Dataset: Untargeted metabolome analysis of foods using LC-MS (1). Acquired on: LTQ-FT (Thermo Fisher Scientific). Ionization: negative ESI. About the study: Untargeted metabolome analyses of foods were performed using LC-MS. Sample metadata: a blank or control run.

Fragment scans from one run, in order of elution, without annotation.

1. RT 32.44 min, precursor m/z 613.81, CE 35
604.30 : 20 | 596.07 : 100 | 583.12 : 93 | 581.23 : 58 | 570.47 : 46 |
568.14 : 75 | 567.52 : 100 | 561.29 : 21 | 556.07 : 44 | 520.38 : 27 |
316.31 : 27

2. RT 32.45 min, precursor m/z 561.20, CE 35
552.85 : 62 | 543.82 : 19 | 542.85 : 100 | 524.06 : 23 | 517.65 : 11 |
516.82 : 18 | 516.02 : 15 | 514.88 : 41 | 504.88 : 29 | 500.05 : 23 |
492.83 : 7 | 488.15 : 10 | 480.66 : 29 | 471.04 : 58 | 464.64 : 38 |
439.25 : 12

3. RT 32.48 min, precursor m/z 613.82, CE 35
613.98 : 13 | 606.39 : 22 | 604.84 : 8 | 595.98 : 46 | 595.24 : 28 |
590.67 : 18 | 582.25 : 10 | 567.77 : 100 | 555.70 : 18 | 554.93 : 11 |
550.79 : 15 | 549.81 : 5 | 530.25 : 22 | 525.04 : 4 | 329.27 : 9

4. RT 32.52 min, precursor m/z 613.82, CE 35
603.79 : 28 | 596.11 : 61 | 590.84 : 26 | 590.21 : 14 | 587.17 : 97 |
581.35 : 37 | 577.88 : 88 | 568.93 : 18 | 567.92 : 79 | 566.81 : 27 |
551.74 : 62 | 550.07 : 15 | 541.01 : 100 | 527.85 : 16 | 523.96 : 18 |
517.49 : 38 | 302.04 : 21 | 281.20 : 24

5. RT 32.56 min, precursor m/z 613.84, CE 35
595.34 : 94 | 586.03 : 44 | 584.54 : 12 | 567.65 : 100 | 562.43 : 22 |
552.07 : 18 | 550.23 : 52 | 542.41 : 12 | 525.22 : 29 | 507.11 : 31 |
478.17 : 27

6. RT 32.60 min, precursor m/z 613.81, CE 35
611.43 : 86 | 595.73 : 56 | 595.07 : 100 | 583.89 : 26 | 581.19 : 23 |
576.38 : 16 | 567.67 : 15 | 566.70 : 33 | 539.81 : 27 | 538.59 : 16 |
535.97 : 14 | 517.74 : 17 | 512.90 : 75

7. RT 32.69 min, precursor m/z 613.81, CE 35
607.43 : 28 | 590.19 : 22 | 582.35 : 52 | 577.58 : 9 | 568.10 : 24 |
546.14 : 37 | 541.95 : 8 | 537.89 : 33 | 533.99 : 22 | 527.10 : 75 |
517.99 : 25 | 512.82 : 100

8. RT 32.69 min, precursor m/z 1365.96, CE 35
1311.32 : 100 | 1206.00 : 41

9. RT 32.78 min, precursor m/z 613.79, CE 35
613.75 : 93 | 604.54 : 42 | 595.63 : 32 | 594.96 : 51 | 591.10 : 42 |
585.39 : 100 | 577.74 : 75 | 573.72 : 15 | 567.86 : 70 | 560.97 : 45 |
540.82 : 38 | 525.63 : 51 | 491.93 : 9 | 467.96 : 24 | 427.30 : 19

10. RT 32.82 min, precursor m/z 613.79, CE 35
613.83 : 13 | 604.03 : 100 | 599.29 : 37 | 596.10 : 74 | 591.07 : 15 |
580.82 : 91 | 562.73 : 17 | 556.68 : 11 | 551.95 : 17 | 540.11 : 19 |
524.19 : 16 | 426.10 : 12 | 372.75 : 22 | 305.66 : 65

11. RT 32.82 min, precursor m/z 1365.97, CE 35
988.38 : 100

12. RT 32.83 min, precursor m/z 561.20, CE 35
561.01 : 32 | 552.43 : 51 | 547.94 : 7 | 543.12 : 21 | 542.47 : 7 |
539.05 : 16 | 538.01 : 24 | 533.08 : 10 | 532.30 : 22 | 530.07 : 15 |
528.88 : 35 | 515.00 : 50 | 512.94 : 32 | 499.01 : 18 | 493.05 : 12 |
477.02 : 24 | 475.07 : 100 | 369.04 : 5

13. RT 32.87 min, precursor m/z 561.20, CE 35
552.39 : 47 | 551.22 : 53 | 544.00 : 27 | 542.94 : 100 | 537.93 : 23 |
536.14 : 20 | 517.54 : 59 | 516.22 : 40 | 514.78 : 97 | 506.83 : 50 |
500.09 : 46 | 498.98 : 11 | 498.28 : 41 | 493.80 : 17 | 486.78 : 53

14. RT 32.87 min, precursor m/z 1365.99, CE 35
1321.09 : 100

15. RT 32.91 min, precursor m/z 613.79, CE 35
605.42 : 100 | 604.54 : 19 | 593.93 : 80 | 572.02 : 15 | 568.00 : 61 |
567.14 : 93 | 553.46 : 36 | 551.98 : 27 | 546.07 : 27 | 522.11 : 19 |
519.90 : 26 | 469.12 : 23 | 357.15 : 34

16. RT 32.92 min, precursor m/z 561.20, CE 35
543.27 : 11 | 539.67 : 100 | 538.80 : 97 | 516.25 : 68

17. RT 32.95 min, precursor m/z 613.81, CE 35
604.35 : 57 | 599.98 : 24 | 596.05 : 28 | 591.25 : 52 | 585.80 : 100 |
577.69 : 26 | 576.77 : 75 | 572.37 : 18 | 567.90 : 71 | 548.32 : 11 |
545.93 : 38 | 537.95 : 37 | 516.58 : 37 | 481.03 : 17 | 477.11 : 30 |
458.70 : 39 | 427.89 : 67

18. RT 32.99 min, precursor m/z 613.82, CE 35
613.81 : 14 | 604.91 : 8 | 600.00 : 13 | 595.80 : 22 | 587.31 : 20 |
584.81 : 22 | 577.78 : 9 | 569.72 : 57 | 567.78 : 100 | 530.05 : 22 |
521.31 : 23 | 500.92 : 12 | 457.40 : 29 | 454.39 : 17 | 443.22 : 43

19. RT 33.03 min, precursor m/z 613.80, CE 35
596.41 : 25 | 595.79 : 25 | 585.35 : 14 | 582.16 : 56 | 573.08 : 44 |
569.51 : 34 | 567.70 : 100 | 551.84 : 17 | 533.89 : 8 | 529.83 : 8 |
466.83 : 9

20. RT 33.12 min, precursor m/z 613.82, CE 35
595.19 : 100 | 594.48 : 12 | 591.36 : 57 | 590.61 : 55 | 578.13 : 31 |
569.98 : 14 | 568.02 : 32 | 567.38 : 46 | 553.07 : 23 | 546.08 : 15 |
539.82 : 37 | 477.33 : 22 | 475.71 : 20 | 467.14 : 44

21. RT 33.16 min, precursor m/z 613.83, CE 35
605.23 : 15 | 595.84 : 100 | 594.37 : 26 | 591.74 : 37 | 590.48 : 15 |
586.63 : 2 | 570.44 : 11 | 567.54 : 84 | 520.96 : 9 | 517.67 : 10

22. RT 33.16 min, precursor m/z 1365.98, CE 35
934.42 : 100

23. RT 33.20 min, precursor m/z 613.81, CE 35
596.00 : 94 | 594.68 : 27 | 591.88 : 55 | 589.37 : 18 | 583.76 : 65 |
582.42 : 27 | 569.85 : 21 | 568.96 : 55 | 568.00 : 100 | 555.12 : 16 |
549.24 : 23 | 526.02 : 22 | 356.07 : 21

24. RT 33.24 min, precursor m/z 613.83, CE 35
613.50 : 30 | 605.32 : 16 | 600.59 : 28 | 595.90 : 100 | 592.03 : 63 |
590.13 : 12 | 569.67 : 25 | 568.19 : 42 | 567.41 : 97 | 551.70 : 12 |
521.55 : 34 | 399.83 : 32

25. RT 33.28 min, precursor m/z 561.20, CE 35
561.43 : 24 | 553.19 : 23 | 547.01 : 17 | 543.04 : 30 | 538.02 : 24 |
516.93 : 24 | 515.87 : 100 | 513.13 : 25 | 508.27 : 17 | 504.45 : 19 |
493.93 : 12 | 493.05 : 11 | 461.77 : 29 | 442.76 : 27 | 433.12 : 9 |
402.80 : 12 | 375.17 : 15 | 369.59 : 21

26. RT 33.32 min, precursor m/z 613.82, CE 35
613.82 : 11 | 595.48 : 19 | 591.35 : 22 | 590.35 : 26 | 576.31 : 16 |
570.75 : 94 | 569.27 : 22 | 568.01 : 9 | 566.19 : 100 | 565.36 : 17 |
545.82 : 12 | 542.24 : 18 | 534.78 : 34 | 517.24 : 15 | 479.06 : 23 |
378.09 : 21 | 292.14 : 36

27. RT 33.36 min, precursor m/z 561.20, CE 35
552.10 : 17 | 543.80 : 22 | 542.75 : 14 | 541.47 : 15 | 538.83 : 30 |
537.63 : 29 | 533.84 : 14 | 529.82 : 50 | 527.63 : 13 | 520.79 : 13 |
514.71 : 86 | 513.33 : 100 | 504.83 : 26 | 498.87 : 13 | 477.12 : 16 |
434.32 : 19 | 431.29 : 11 | 422.84 : 30

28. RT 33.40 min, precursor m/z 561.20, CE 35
546.53 : 20 | 544.23 : 41 | 542.96 : 100 | 539.33 : 45 | 529.41 : 25 |
517.68 : 11 | 515.00 : 71 | 504.13 : 34 | 503.18 : 23 | 499.32 : 60 |
498.51 : 28 | 477.10 : 20 | 471.86 : 24 | 466.88 : 19 | 413.85 : 15 |
360.13 : 15 | 329.13 : 10 | 261.15 : 8

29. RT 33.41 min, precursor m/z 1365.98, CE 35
1105.98 : 100

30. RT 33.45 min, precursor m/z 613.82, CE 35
604.97 : 19 | 604.36 : 52 | 603.27 : 39 | 595.56 : 55 | 591.04 : 18 |
577.92 : 33 | 569.36 : 98 | 567.75 : 100 | 550.67 : 18 | 545.89 : 13 |
540.60 : 15 | 520.49 : 56 | 437.60 : 31

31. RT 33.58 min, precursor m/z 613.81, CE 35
613.86 : 42 | 596.31 : 23 | 595.62 : 20 | 590.57 : 43 | 585.40 : 21 |
581.85 : 22 | 578.47 : 33 | 574.26 : 31 | 570.87 : 11 | 567.81 : 100 |
566.74 : 15 | 562.30 : 26 | 560.53 : 19 | 554.58 : 11 | 521.03 : 22 |
459.10 : 16 | 323.17 : 32

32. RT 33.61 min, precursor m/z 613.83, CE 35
613.53 : 13 | 605.76 : 7 | 604.79 : 25 | 595.31 : 100 | 591.33 : 49 |
583.31 : 21 | 571.02 : 19 | 567.18 : 100 | 566.03 : 20 | 555.03 : 11 |
541.77 : 12 | 523.90 : 61 | 366.35 : 41

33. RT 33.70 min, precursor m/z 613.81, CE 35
604.67 : 18 | 596.22 : 17 | 595.61 : 71 | 591.90 : 44 | 585.28 : 54 |
581.42 : 42 | 578.07 : 18 | 575.18 : 71 | 569.92 : 33 | 567.89 : 100 |
566.89 : 37 | 558.90 : 41 | 551.86 : 17 | 547.05 : 69 | 546.25 : 37 |
523.90 : 59 | 508.19 : 46 | 369.11 : 26

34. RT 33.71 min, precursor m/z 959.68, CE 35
941.56 : 32 | 924.12 : 19 | 913.47 : 100 | 847.66 : 11 | 286.63 : 11

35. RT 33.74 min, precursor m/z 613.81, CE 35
613.63 : 24 | 595.52 : 100 | 581.10 : 28 | 569.86 : 53 | 568.02 : 28 |
567.17 : 27 | 565.97 : 58 | 552.60 : 51 | 541.12 : 9 | 494.78 : 50 |
425.49 : 16 | 393.37 : 16

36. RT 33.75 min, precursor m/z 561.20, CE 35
543.53 : 11 | 542.76 : 67 | 540.88 : 11 | 538.65 : 16 | 534.99 : 16 |
532.63 : 16 | 529.70 : 61 | 522.87 : 10 | 516.26 : 14 | 514.86 : 100 |
497.09 : 63 | 357.58 : 28

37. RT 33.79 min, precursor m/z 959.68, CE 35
948.40 : 100 | 915.66 : 6 | 333.78 : 8

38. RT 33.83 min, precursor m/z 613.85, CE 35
599.49 : 12 | 597.03 : 64 | 596.16 : 31 | 588.07 : 12 | 573.31 : 25 |
569.61 : 18 | 567.53 : 100 | 557.02 : 19 | 529.74 : 52 | 521.80 : 8 |
500.26 : 25 | 385.31 : 11

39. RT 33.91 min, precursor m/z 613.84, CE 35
606.98 : 18 | 605.25 : 70 | 598.90 : 20 | 596.08 : 10 | 591.91 : 100 |
587.70 : 10 | 578.04 : 12 | 577.32 : 12 | 570.92 : 30 | 568.00 : 12 |
567.09 : 23 | 559.63 : 27 | 550.04 : 25 | 548.97 : 100 | 533.52 : 59 |
529.66 : 42 | 517.19 : 66 | 467.86 : 16

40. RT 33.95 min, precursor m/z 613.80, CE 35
596.46 : 27 | 594.96 : 43 | 590.17 : 11 | 586.12 : 16 | 581.57 : 22 |
578.20 : 18 | 576.34 : 5 | 567.99 : 13 | 567.01 : 100 | 565.02 : 7 |
552.99 : 6 | 551.94 : 14 | 549.55 : 29 | 526.88 : 16 | 517.03 : 6 |
515.60 : 10 | 511.51 : 7 | 465.96 : 5

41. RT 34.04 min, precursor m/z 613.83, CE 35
605.42 : 64 | 604.06 : 86 | 596.02 : 30 | 595.01 : 6 | 592.84 : 16 |
590.33 : 30 | 582.68 : 31 | 577.33 : 18 | 569.93 : 14 | 569.29 : 11 |
567.10 : 100 | 551.69 : 9 | 528.66 : 5 | 329.04 : 6

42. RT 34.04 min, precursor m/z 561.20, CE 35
551.74 : 26 | 549.49 : 12 | 545.84 : 11 | 543.79 : 8 | 542.97 : 100 |
538.30 : 39 | 524.69 : 7 | 517.72 : 11 | 516.85 : 30 | 515.82 : 20 |
514.96 : 50 | 512.94 : 30 | 498.79 : 12 | 489.34 : 13 | 486.92 : 26 |
481.23 : 9 | 456.82 : 9 | 447.01 : 27

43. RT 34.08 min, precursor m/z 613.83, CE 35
596.02 : 79 | 594.85 : 100 | 570.70 : 89 | 569.57 : 83 | 568.01 : 16 |
567.07 : 31 | 554.80 : 43 | 542.47 : 16 | 538.64 : 13 | 533.37 : 52 |
531.06 : 40 | 526.37 : 25 | 518.15 : 24 | 498.51 : 24 | 493.05 : 62 |
472.19 : 89 | 438.04 : 74 | 426.77 : 67

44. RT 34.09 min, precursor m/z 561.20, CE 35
552.08 : 27 | 543.07 : 100 | 538.05 : 68 | 529.72 : 23 | 516.60 : 5 |
515.02 : 44 | 501.87 : 13 | 389.17 : 4 | 368.27 : 5 | 363.18 : 19 |
359.78 : 6 | 303.18 : 11

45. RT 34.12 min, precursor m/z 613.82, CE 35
591.72 : 100 | 590.68 : 16 | 585.67 : 23 | 568.97 : 17 | 566.99 : 39 |
554.19 : 12 | 546.12 : 7 | 529.83 : 15 | 527.97 : 21 | 524.05 : 10 |
522.15 : 19 | 487.68 : 35 | 370.46 : 61

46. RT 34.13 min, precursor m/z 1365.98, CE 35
1310.79 : 30 | 1206.11 : 100

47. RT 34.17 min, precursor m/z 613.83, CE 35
596.97 : 10 | 595.79 : 67 | 577.75 : 9 | 576.06 : 45 | 567.84 : 14 |
562.42 : 23 | 551.84 : 8 | 548.79 : 9 | 545.74 : 17 | 538.99 : 9 |
527.55 : 5 | 526.58 : 12 | 524.00 : 8 | 499.93 : 100

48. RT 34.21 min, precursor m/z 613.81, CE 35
596.31 : 27 | 590.39 : 100 | 582.35 : 81 | 577.17 : 85 | 575.89 : 26 |
572.04 : 13 | 570.17 : 39 | 568.72 : 39 | 567.83 : 33 | 567.07 : 42 |
559.02 : 35 | 552.71 : 25 | 551.80 : 26 | 516.93 : 35 | 496.02 : 25 |
454.32 : 22 | 425.07 : 23 | 323.11 : 18

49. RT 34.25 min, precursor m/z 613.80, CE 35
605.34 : 73 | 600.39 : 59 | 598.72 : 19 | 596.84 : 19 | 595.94 : 34 |
595.27 : 47 | 590.24 : 100 | 581.42 : 48 | 569.94 : 31 | 567.89 : 65 |
566.80 : 21 | 560.32 : 90 | 556.06 : 16 | 552.89 : 21 | 549.70 : 16 |
518.24 : 32 | 516.73 : 15 | 356.89 : 14

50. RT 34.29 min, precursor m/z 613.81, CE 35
613.85 : 17 | 604.95 : 33 | 603.98 : 30 | 596.79 : 6 | 595.38 : 19 |
590.54 : 100 | 577.05 : 38 | 569.87 : 9 | 567.93 : 7 | 567.25 : 6 |
561.59 : 48 | 558.79 : 39 | 551.51 : 21 | 545.98 : 21 | 541.92 : 7 |
517.19 : 6 | 278.68 : 5

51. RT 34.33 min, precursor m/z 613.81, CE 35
596.17 : 10 | 593.97 : 21 | 592.21 : 36 | 591.37 : 12 | 590.64 : 100 |
585.40 : 4 | 570.39 : 16 | 567.77 : 25 | 551.73 : 13

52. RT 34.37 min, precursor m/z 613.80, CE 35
613.84 : 10 | 603.87 : 10 | 595.75 : 100 | 594.61 : 4 | 581.88 : 7 |
579.71 : 52 | 569.46 : 7 | 567.33 : 66 | 555.99 : 11 | 552.00 : 10 |
547.10 : 23 | 526.86 : 5 | 522.91 : 30

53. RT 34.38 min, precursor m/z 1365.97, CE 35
1339.74 : 100

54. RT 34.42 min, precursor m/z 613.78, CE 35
605.50 : 100 | 595.71 : 80 | 594.88 : 49 | 589.90 : 32 | 577.84 : 79 |
575.09 : 60 | 570.16 : 90 | 568.06 : 73 | 567.46 : 92 | 562.34 : 82 |
545.06 : 18 | 541.96 : 42 | 531.96 : 46 | 523.83 : 34 | 481.45 : 57 |
466.89 : 18 | 320.10 : 42

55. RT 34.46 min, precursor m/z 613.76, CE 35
595.48 : 97 | 590.90 : 100 | 577.98 : 24 | 575.63 : 31 | 570.50 : 28 |
567.83 : 5 | 566.89 : 30 | 559.58 : 8 | 550.45 : 6 | 546.19 : 7 |
518.39 : 34 | 474.15 : 11 | 467.50 : 15

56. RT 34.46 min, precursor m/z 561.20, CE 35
558.94 : 13 | 543.61 : 28 | 542.45 : 16 | 538.25 : 64 | 529.34 : 26 |
517.69 : 12 | 516.68 : 8 | 514.93 : 100 | 504.08 : 11 | 500.19 : 34 |
493.18 : 24 | 470.55 : 24 | 295.26 : 16

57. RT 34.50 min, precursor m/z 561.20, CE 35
510.32 : 100

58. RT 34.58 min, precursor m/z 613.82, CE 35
604.52 : 11 | 595.92 : 61 | 595.09 : 89 | 583.63 : 78 | 582.39 : 100 |
570.37 : 63 | 569.02 : 93 | 567.87 : 76 | 556.70 : 25 | 555.03 : 41 |
551.36 : 39 | 550.05 : 34 | 541.66 : 21 | 533.29 : 22 | 513.13 : 26 |
509.06 : 52 | 332.55 : 73

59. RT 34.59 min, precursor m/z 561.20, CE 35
543.50 : 71 | 532.89 : 6 | 531.81 : 9 | 516.06 : 12 | 514.88 : 100 |
513.81 : 25 | 493.87 : 18 | 486.62 : 8 | 483.79 : 8 | 414.89 : 9

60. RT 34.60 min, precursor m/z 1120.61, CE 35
1102.73 : 94 | 683.45 : 100

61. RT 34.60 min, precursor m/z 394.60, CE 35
394.89 : 18 | 388.00 : 25 | 377.10 : 25 | 376.03 : 10 | 367.17 : 22 |
352.39 : 11 | 351.17 : 24 | 350.11 : 16 | 349.04 : 100 | 347.84 : 4 |
337.20 : 6 | 303.87 : 7 | 297.00 : 7 | 254.98 : 23 | 247.92 : 5 |
225.97 : 7 | 213.20 : 11 | 205.23 : 15

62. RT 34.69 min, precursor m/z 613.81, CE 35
613.89 : 6 | 598.74 : 6 | 596.89 : 34 | 595.80 : 25 | 590.34 : 100 |
570.96 : 9 | 569.38 : 59 | 567.65 : 36 | 563.38 : 50 | 550.83 : 24 |
539.11 : 38 | 521.91 : 40 | 501.94 : 9 | 500.27 : 6 | 307.13 : 24

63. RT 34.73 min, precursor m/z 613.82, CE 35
607.09 : 47 | 605.39 : 55 | 598.94 : 25 | 595.71 : 75 | 590.62 : 44 |
569.19 : 100 | 568.10 : 25 | 542.96 : 45 | 542.14 : 23 | 539.43 : 24 |
399.10 : 9

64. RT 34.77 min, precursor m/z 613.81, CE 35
604.61 : 55 | 598.95 : 15 | 595.90 : 17 | 595.05 : 36 | 586.59 : 94 |
585.91 : 14 | 577.96 : 33 | 572.07 : 28 | 570.33 : 18 | 569.44 : 18 |
568.41 : 100 | 559.99 : 12 | 555.89 : 11 | 550.03 : 25 | 541.22 : 18 |
521.71 : 37 | 454.37 : 43 | 424.06 : 19

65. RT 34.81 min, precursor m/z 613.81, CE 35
613.72 : 26 | 605.11 : 67 | 596.71 : 17 | 595.27 : 74 | 590.64 : 91 |
581.08 : 68 | 575.81 : 24 | 572.61 : 100 | 570.39 : 21 | 569.69 : 36 |
568.01 : 42 | 566.42 : 24 | 564.88 : 14 | 523.80 : 75 | 488.15 : 44 |
248.16 : 13

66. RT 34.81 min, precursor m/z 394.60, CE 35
378.86 : 22 | 377.01 : 49 | 376.18 : 82 | 375.55 : 54 | 374.14 : 24 |
363.03 : 48 | 352.14 : 53 | 349.92 : 30 | 349.02 : 100 | 348.10 : 68 |
330.82 : 49 | 326.71 : 47 | 306.16 : 66 | 298.02 : 26 | 283.19 : 24 |
279.15 : 25 | 262.93 : 44 | 166.65 : 52

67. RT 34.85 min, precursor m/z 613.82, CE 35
600.34 : 55 | 595.77 : 46 | 590.50 : 58 | 586.58 : 30 | 584.07 : 14 |
577.75 : 55 | 572.99 : 11 | 569.88 : 69 | 568.05 : 33 | 567.35 : 10 |
562.87 : 16 | 551.25 : 19 | 545.89 : 40 | 533.40 : 100 | 522.13 : 11

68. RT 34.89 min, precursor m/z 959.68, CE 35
941.85 : 100 | 936.20 : 85 | 923.56 : 12 | 913.46 : 99 | 886.01 : 36 |
851.48 : 30

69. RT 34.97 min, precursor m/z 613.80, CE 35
613.78 : 13 | 605.44 : 48 | 604.33 : 69 | 597.86 : 30 | 596.27 : 25 |
595.47 : 100 | 592.71 : 50 | 587.18 : 15 | 576.29 : 33 | 570.18 : 16 |
568.75 : 83 | 567.84 : 96 | 557.76 : 12 | 549.96 : 32 | 548.04 : 36 |
539.71 : 49 | 517.22 : 22 | 305.72 : 32

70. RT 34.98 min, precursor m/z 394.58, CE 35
386.87 : 100 | 376.92 : 85 | 376.27 : 96 | 374.52 : 41 | 366.14 : 60 |
352.06 : 23 | 351.01 : 73 | 348.89 : 24 | 347.86 : 28 | 336.24 : 17 |
322.12 : 17 | 319.08 : 54 | 305.09 : 95 | 247.24 : 21

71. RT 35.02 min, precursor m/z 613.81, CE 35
613.71 : 12 | 604.61 : 69 | 595.89 : 28 | 595.07 : 25 | 585.60 : 19 |
581.42 : 33 | 578.13 : 12 | 577.28 : 13 | 575.06 : 16 | 567.91 : 8 |
566.95 : 38 | 559.44 : 37 | 546.20 : 100 | 519.36 : 41 | 498.41 : 10 |
486.93 : 85 | 478.07 : 7 | 423.07 : 11

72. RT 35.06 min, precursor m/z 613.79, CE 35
605.50 : 25 | 604.84 : 53 | 604.12 : 42 | 595.98 : 49 | 594.71 : 45 |
590.49 : 5 | 576.87 : 29 | 570.65 : 88 | 567.90 : 100 | 566.73 : 81 |
561.95 : 13 | 560.55 : 86 | 551.88 : 21 | 524.83 : 33 | 524.00 : 28 |
311.30 : 16

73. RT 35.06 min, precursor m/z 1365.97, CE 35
1365.78 : 48 | 1347.56 : 33 | 1334.21 : 100

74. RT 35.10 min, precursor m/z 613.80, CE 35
600.00 : 30 | 597.06 : 84 | 595.69 : 47 | 590.98 : 100 | 589.84 : 26 |
584.41 : 27 | 578.14 : 14 | 577.48 : 62 | 575.82 : 50 | 569.20 : 26 |
568.11 : 18 | 553.90 : 56 | 518.45 : 33 | 484.89 : 52 | 470.33 : 43 |
439.93 : 22
